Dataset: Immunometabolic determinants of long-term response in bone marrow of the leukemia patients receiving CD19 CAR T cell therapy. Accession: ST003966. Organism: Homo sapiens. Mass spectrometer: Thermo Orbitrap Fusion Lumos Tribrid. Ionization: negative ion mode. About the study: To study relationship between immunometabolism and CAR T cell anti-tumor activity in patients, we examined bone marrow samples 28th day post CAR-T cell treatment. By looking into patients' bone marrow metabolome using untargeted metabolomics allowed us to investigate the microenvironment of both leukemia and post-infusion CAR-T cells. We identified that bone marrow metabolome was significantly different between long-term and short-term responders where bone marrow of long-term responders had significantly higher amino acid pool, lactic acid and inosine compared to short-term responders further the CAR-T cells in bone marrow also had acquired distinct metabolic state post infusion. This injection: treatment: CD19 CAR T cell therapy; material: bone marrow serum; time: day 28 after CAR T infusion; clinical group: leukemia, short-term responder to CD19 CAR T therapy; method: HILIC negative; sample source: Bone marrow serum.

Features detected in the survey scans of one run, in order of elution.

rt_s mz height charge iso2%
377 271.155 8.9e4 - -
377 147.066 8.1e4 - -
377 159.041 7.8e4 - -
377 263.628 7.1e4 - -
378 263.950 6.9e5 - -
378 162.843 3.4e5 - -
378 168.836 2.4e5 - -
378 114.934 2.4e5 - -
378 528.265 1.5e5 1 -
378 221.155 1.3e5 - -
378 488.139 8.5e4 - -
378 118.927 1.4e5 - -
378 150.887 1.2e5 - -
378 229.119 8.6e4 - -
379 201.802 2.9e5 - -
379 100.023 1.9e5 - -
379 98.972 7.7e4 - -
380 464.302 1.1e6 1 5
380 357.083 3.0e5 1 -
380 279.039 2.8e5 1 35
380 183.041 1.8e5 - -
380 193.815 1.2e5 - -
380 110.025 1.0e5 - -
380 144.012 8.0e4 - -
380 87.009 5.0e5 - -
380 306.058 3.8e5 1 -
380 342.988 2.9e5 1 -
380 301.021 2.5e5 - -
380 378.242 2.1e5 1 -
380 360.998 1.5e5 - -
380 133.051 1.3e5 - -
380 487.132 1.3e5 - -
380 522.261 1.2e5 1 31
380 303.018 6.9e4 - -
381 213.889 1.1e5 - -
381 215.886 7.4e4 - -
381 99.926 5.5e5 - -
381 186.046 4.2e5 - -
381 201.038 3.6e5 1 -
381 155.952 2.1e5 - -
381 71.014 1.4e5 - -
381 137.024 1.2e5 - -
381 93.035 1.2e5 - -
381 241.974 1.1e5 - -
382 221.012 5.0e5 - -
382 257.984 1.6e5 - -
382 527.214 1.1e5 1 -
382 188.950 8.2e4 - -
382 209.013 6.9e4 - -
382 144.067 3.0e5 - -
382 115.021 1.2e5 - -
382 129.994 1.1e5 - -
382 232.976 8.3e4 - -
382 213.004 7.0e4 - -
383 244.094 1.1e5 - -
383 154.062 1.1e5 - -
383 146.983 9.3e4 - -
383 443.156 9.3e4 - -
384 194.046 1.1e6 1 -
384 171.028 1.6e5 - -
384 376.226 1.1e5 - -
384 100.004 1.1e5 - -
384 92.928 1.3e6 - -
384 216.854 1.5e5 - -
384 161.914 1.4e5 - -
385 174.887 9.2e4 - -
385 415.198 6.9e5 1 -
385 115.004 1.5e5 - -
385 173.009 8.0e4 - -
385 322.094 6.6e4 - -
386 258.075 9.5e5 1 30
386 511.292 6.9e5 1 5
386 117.929 5.3e5 1 -
386 259.816 3.6e5 - -
386 261.892 2.8e5 - -
386 171.947 2.6e5 - -
386 236.953 2.4e5 - -
386 263.889 1.9e5 - -
386 219.845 1.7e5 - -
386 222.098 1.7e5 - -
386 230.997 1.4e5 - -
386 116.932 1.3e5 - -
386 171.889 9.2e4 - -
386 87.020 9.1e4 - -
386 437.180 8.4e4 - -
386 285.094 7.4e4 - -
386 182.989 6.9e4 - -
386 221.842 9.9e4 - -
386 213.880 8.6e4 - -
387 448.162 7.5e4 1 -
387 98.972 1.7e5 - -
388 299.077 1.3e5 - -
388 121.944 1.1e5 - -
388 137.024 9.8e4 - -
388 201.906 7.8e4 - -
389 318.029 3.3e5 1 -
389 254.080 2.9e5 1 30
389 276.062 6.6e4 - -
389 281.099 1.9e5 - -
389 168.914 7.3e4 - -
390 111.020 2.0e5 - -
390 155.010 1.8e5 - -
390 300.084 7.5e4 - -
390 88.040 7.4e5 - -
390 261.007 2.1e5 - -
390 133.051 1.6e5 - -
390 267.124 9.2e4 - -
391 100.934 7.7e5 - -
391 257.984 2.7e5 1 -
391 115.921 2.3e5 - -
391 191.020 2.3e5 - -
391 223.034 2.0e5 - -
391 169.098 1.1e5 - -
391 250.982 1.1e5 - -
391 222.030 1.1e5 - -
391 394.056 1.0e5 - -
391 142.944 1.0e5 - -
391 174.934 9.8e4 - -
391 156.945 9.2e4 - -
391 101.934 8.1e4 - -
391 353.140 7.9e4 - -
391 323.064 7.2e4 - -
391 148.049 8.1e5 1 -
391 147.045 4.6e5 - -
391 247.078 3.8e5 1 -
391 194.046 2.9e5 - -
391 540.136 2.8e5 1 -
391 261.041 2.5e5 - -
391 246.992 2.2e5 1 -
391 246.075 2.1e5 - -
391 129.019 2.0e5 - -
391 132.923 1.3e5 - -
391 375.130 9.1e4 - -
391 193.035 8.6e4 - -
391 352.136 8.5e4 - -
391 147.030 8.4e4 - -
391 285.086 7.8e4 - -
391 263.038 7.7e4 - -
391 264.951 7.4e4 - -
391 225.031 7.0e4 - -
391 321.147 6.9e4 - -
392 244.083 2.0e5 - -
392 232.976 1.3e5 - -
392 99.009 9.8e4 - -
392 333.119 9.3e4 - -
392 200.043 8.4e4 - -
392 114.020 7.3e4 - -
392 288.966 1.2e5 - -
393 195.906 2.1e5 - -
393 245.984 1.4e5 - -
393 232.925 1.3e5 - -
393 286.912 1.2e5 - -
393 201.957 1.0e5 - -
393 174.077 7.8e4 - -
393 289.992 7.7e4 - -
393 209.934 7.3e4 - -
394 196.902 8.7e4 - -
394 235.954 6.9e4 - -
394 325.089 2.7e5 1 -
394 155.002 2.5e5 - -
394 216.088 2.5e5 - -
394 286.000 2.4e5 1 -
394 243.018 1.7e5 - -
394 300.067 1.6e5 - -
394 290.969 1.5e5 - -
394 272.883 1.0e5 - -
394 165.019 9.9e4 - -
394 144.030 8.6e4 - -
395 186.077 6.7e5 1 -
395 298.070 4.7e5 - -
395 283.079 3.0e5 1 -
395 258.075 2.8e5 - -
395 260.072 1.0e5 - -
395 222.098 9.4e4 - -
395 188.093 9.3e4 - -
395 199.098 9.0e4 - -
395 137.036 7.5e4 - -
395 244.036 7.4e4 - -
395 355.013 7.4e4 - -
395 255.087 1.1e6 1 -
395 171.066 6.8e5 1 -
395 217.048 5.1e5 - -
395 245.139 5.0e5 1 -
395 197.082 5.0e5 1 -
395 117.019 4.8e5 - -
395 245.043 3.5e5 1 35
395 219.046 1.7e5 - -
395 211.098 1.6e5 - -
395 127.076 1.5e5 - -
395 98.025 1.4e5 - -
395 201.088 1.2e5 - -
395 215.092 1.0e5 - -
395 318.065 9.4e4 - -
395 272.062 9.3e4 - -
395 309.171 8.2e4 - -
395 220.976 7.8e4 - -
395 153.092 7.0e4 - -
395 339.200 7.0e4 - -
395 149.046 6.8e4 - -
396 131.035 7.8e5 1 -
396 73.029 6.3e5 1 -
396 187.098 4.2e5 1 -
396 147.066 3.2e5 - -
396 181.014 1.9e5 - -
396 181.072 1.8e5 - -
396 207.077 1.7e5 - -
396 190.051 1.6e5 - -
396 144.045 1.3e5 - -
396 87.045 9.6e4 - -
396 230.013 9.0e4 - -
396 95.976 8.9e4 - -
396 128.035 7.7e4 - -
396 145.051 7.1e4 - -
396 227.973 6.6e4 - -
396 271.963 5.5e5 - -
396 173.082 4.7e5 1 -
396 243.124 2.5e5 - -
396 185.082 2.0e5 - -
396 202.929 1.7e5 - -
397 105.016 5.1e5 - -
397 119.947 3.5e5 - -
397 272.969 2.6e5 1 -
397 203.935 8.1e4 - -
397 159.946 7.0e4 - -
397 165.148 2.0e5 - -
397 310.151 7.6e4 - -
398 179.056 4.4e5 1 -
398 174.077 2.4e5 - -
398 113.024 1.3e5 - -
398 241.108 8.4e4 - -
398 143.035 7.8e4 - -
398 289.999 7.1e4 - -
398 242.052 1.6e5 - -
398 113.989 1.3e5 - -
398 268.801 1.0e5 - -
398 138.020 8.2e4 - -
398 270.798 7.9e4 - -
398 266.804 7.0e4 - -
399 128.072 9.7e4 - -
399 261.029 8.9e4 - -
399 192.030 7.0e4 - -
400 219.046 1.0e5 - -
401 539.251 1.2e5 1 -
401 194.989 7.0e4 - -
401 251.104 4.4e5 1 -
401 145.014 1.9e5 - -
401 261.124 9.6e4 - -
402 113.047 7.6e4 - -
402 300.018 7.5e4 - -
403 170.833 2.3e5 - -
403 321.147 1.4e5 - -
403 172.830 1.3e5 - -
403 72.993 1.0e5 - -
403 171.947 8.7e4 - -
404 199.059 9.1e5 1 -
404 156.053 6.9e5 - -
404 357.109 4.2e5 1 -
404 189.041 1.3e5 - -
404 415.068 9.0e4 - -
404 186.077 2.7e5 - -
404 328.152 6.7e4 - -
405 103.040 9.9e5 - -
405 208.935 7.5e5 - -
405 130.051 4.6e5 - -
405 210.932 3.3e5 - -
405 232.925 2.9e5 - -
405 286.912 2.4e5 - -
405 88.040 1.7e5 - -
405 195.906 1.4e5 - -
405 288.909 1.1e5 - -
405 112.990 7.1e4 - -
405 194.906 9.4e5 - -
405 218.103 2.6e5 - -
405 236.953 1.4e5 - -
406 119.017 5.6e5 1 -
406 96.976 1.9e5 - -
406 272.883 1.6e5 - -
406 168.836 1.4e5 - -
406 235.954 1.0e5 - -
406 182.032 9.6e4 - -
406 196.902 8.7e4 - -
406 212.090 6.8e5 1 -
406 179.038 2.2e5 1 -
406 94.981 1.5e5 - -
406 218.093 1.2e5 - -
406 341.966 1.1e5 1 -
406 118.927 1.1e5 - -
406 294.094 1.0e5 - -
406 326.088 8.4e4 - -
406 188.046 8.0e4 - -
406 171.041 7.5e4 - -
406 223.020 7.2e4 - -
407 146.966 4.8e5 - -
407 118.969 8.5e4 - -
407 141.020 7.1e4 - -
407 192.959 6.9e4 - -
408 116.972 2.6e5 - -
409 217.003 5.0e5 1 -
409 262.014 1.9e5 2 -
409 525.035 1.4e5 1 -
409 155.046 1.3e5 - -
409 254.961 6.9e4 - -
409 172.958 5.1e5 - -
409 98.972 1.9e5 - -
409 154.947 1.2e5 - -
409 202.939 1.0e5 - -
409 108.902 9.9e4 - -
410 87.020 4.3e5 - -
410 196.994 2.5e5 - -
410 132.946 2.2e5 - -
410 269.088 1.2e5 - -
410 201.013 7.2e4 - -
410 154.037 6.8e4 - -
410 221.031 4.4e5 - -
410 181.072 2.5e5 - -
410 228.064 1.4e5 - -
410 134.944 7.0e4 - -
411 222.099 7.1e4 - -
411 434.948 1.8e5 - -
412 132.946 2.1e5 - -
412 338.929 1.6e5 - -
412 552.896 9.6e4 - -
412 157.262 8.1e4 - -
412 156.721 6.6e4 - -
413 142.975 8.7e5 1 7
413 646.878 5.7e5 1 49
413 187.001 3.6e5 - -
413 454.919 1.7e5 - -
413 356.942 1.7e5 - -
413 178.297 1.3e5 - -
413 436.907 9.7e4 - -
413 171.007 9.6e4 - -
413 744.855 9.4e4 - -
413 394.252 9.2e4 - -
413 97.977 6.9e4 - -
414 103.040 9.5e5 - -
414 160.993 8.0e4 - -
414 336.971 2.5e5 - -
414 532.926 6.8e4 - -
415 238.994 1.4e5 - -
415 210.963 2.5e5 - -
416 184.098 3.8e5 1 -
416 235.121 7.1e4 - -
417 221.031 4.7e5 - -
417 181.072 3.6e5 1 -
417 132.946 2.0e5 - -
417 283.080 1.4e5 1 -
417 159.965 1.1e5 - -
417 426.878 7.1e4 - -
417 87.020 5.7e5 - -
417 488.139 1.4e5 1 -
417 116.035 1.0e5 - -
417 328.901 9.8e4 - -
417 154.037 7.4e4 - -
418 160.061 2.9e5 1 -
418 103.040 9.4e5 - -
418 441.975 6.6e4 - -
419 246.021 6.6e5 1 7
419 328.107 2.6e5 1 -
419 121.029 1.8e5 - -
419 248.995 1.2e5 - -
419 312.109 1.0e5 1 -
419 201.013 8.0e4 - -
419 123.902 7.6e4 - -
419 335.051 7.2e4 - -
419 230.047 3.6e5 1 5
419 221.976 1.0e5 - -
419 233.021 9.5e4 - -
420 174.934 9.8e4 - -
420 196.994 3.2e5 - -
421 116.928 1.1e6 - -
421 154.947 1.7e5 - -
421 173.957 7.1e4 - -
421 172.958 6.6e5 - -
421 256.961 8.1e4 - -
422 155.083 1.3e5 - -
422 250.982 9.2e4 - -
423 236.953 2.5e5 - -
423 174.954 8.7e4 - -
423 232.925 2.1e5 - -
423 210.931 9.7e4 - -
424 146.966 2.7e5 - -
424 234.976 1.4e5 - -
424 92.928 6.7e4 - -
424 194.906 3.4e5 - -
424 208.935 2.0e5 - -
424 129.031 1.1e5 - -
424 114.934 7.8e4 - -
424 86.025 7.6e4 - -
425 98.972 2.7e5 - -
425 160.062 2.3e5 1 -
425 143.991 1.1e5 - -
425 199.058 7.6e5 1 -
425 96.976 1.9e5 - -
425 99.926 9.3e4 - -
425 235.035 7.8e4 - -
426 117.929 1.8e5 - -
426 159.939 1.2e5 - -
426 119.947 8.0e4 - -
426 303.072 9.2e4 - -
